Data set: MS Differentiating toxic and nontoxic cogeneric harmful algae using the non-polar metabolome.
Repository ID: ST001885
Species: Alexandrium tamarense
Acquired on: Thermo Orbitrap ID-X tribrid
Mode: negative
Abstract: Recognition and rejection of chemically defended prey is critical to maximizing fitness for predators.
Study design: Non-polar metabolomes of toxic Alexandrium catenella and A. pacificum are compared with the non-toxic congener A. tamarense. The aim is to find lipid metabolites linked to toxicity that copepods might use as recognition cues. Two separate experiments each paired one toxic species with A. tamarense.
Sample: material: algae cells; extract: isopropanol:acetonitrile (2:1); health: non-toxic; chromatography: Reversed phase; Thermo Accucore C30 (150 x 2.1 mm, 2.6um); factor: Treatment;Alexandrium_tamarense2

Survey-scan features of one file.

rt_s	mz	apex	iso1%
100	651.300	1.4e5	-
101	397.227	2.0e5	-
101	249.150	1.4e5	-
101	433.281	1.4e5	-
101	397.238	4.3e5	30
101	435.312	2.4e5	37
101	437.291	1.5e5	-
101	419.051	1.3e5	-
102	427.307	4.0e5	29
102	425.291	3.9e5	-
102	455.338	4.1e5	-
102	457.318	3.5e5	30
102	455.302	3.1e5	-
102	411.254	2.8e5	28
102	555.353	1.7e5	-
102	466.295	1.5e5	-
102	1235.719	1.4e5	61
102	611.379	1.4e5	-
102	391.001	1.3e5	-
102	464.256	1.3e5	-
102	720.344	1.3e5	63
102	585.364	1.3e5	-
103	674.352	6.5e5	39
103	546.345	6.2e5	29
103	439.307	5.7e5	20
103	371.280	4.9e5	-
103	483.333	4.1e5	-
103	569.369	2.3e5	-
103	465.323	2.0e5	-
103	571.385	1.7e5	36
103	479.338	1.7e5	-
103	365.248	1.7e5	-
103	452.279	1.5e5	-
103	613.395	1.4e5	41
104	448.261	7.5e5	40
104	365.269	5.5e5	22
104	423.312	4.7e5	30
104	596.336	4.4e5	42
104	327.254	4.2e5	25
104	513.344	3.1e5	25
104	525.345	2.1e5	-
104	446.245	2.0e5	36
104	451.307	1.4e5	-
104	551.360	1.4e5	-
104	357.301	1.3e5	-
104	886.551	4.7e5	66
104	385.259	2.3e5	-
104	173.435	1.6e5	-
105	339.254	7.7e5	-
105	703.439	4.2e5	54
105	421.220	2.2e5	-
105	393.228	1.4e5	-
106	666.386	6.1e5	33
106	577.301	3.6e5	38
106	559.312	3.5e5	32
106	673.415	1.4e5	-
106	504.147	1.3e5	-
106	250.145	3.8e5	-
107	340.257	1.8e5	-
107	653.301	1.2e5	-
107	385.296	6.5e5	29
107	311.259	3.2e5	19
107	392.248	2.1e5	-
107	805.326	1.5e5	-
108	200.859	1.6e5	-
109	520.350	4.9e5	24
109	443.302	1.7e5	-
109	611.356	1.3e5	-
109	455.014	1.2e5	-
109	469.318	2.9e5	44
109	170.833	2.2e5	-
109	655.168	1.6e5	-
109	499.269	1.4e5	-
109	719.365	1.4e5	-
109	172.830	1.3e5	-
110	423.236	5.2e5	27
110	497.349	4.7e5	37
110	691.349	4.6e5	49
110	383.259	3.6e5	28
110	453.323	3.6e5	-
110	379.285	3.2e5	27
110	506.162	2.7e5	-
110	429.322	2.7e5	-
110	509.349	2.4e5	-
110	353.215	2.4e5	-
110	371.316	2.2e5	-
110	313.275	1.8e5	-
110	859.449	1.7e5	-
110	159.979	1.4e5	-
110	423.007	1.3e5	-
110	450.167	1.2e5	-
110	341.269	5.0e5	23
110	608.380	3.7e5	28
110	313.239	3.3e5	-
110	539.360	2.8e5	-
110	449.236	2.4e5	-
110	909.450	2.3e5	53
110	507.274	1.9e5	-
110	595.385	1.6e5	-
110	581.369	1.4e5	-
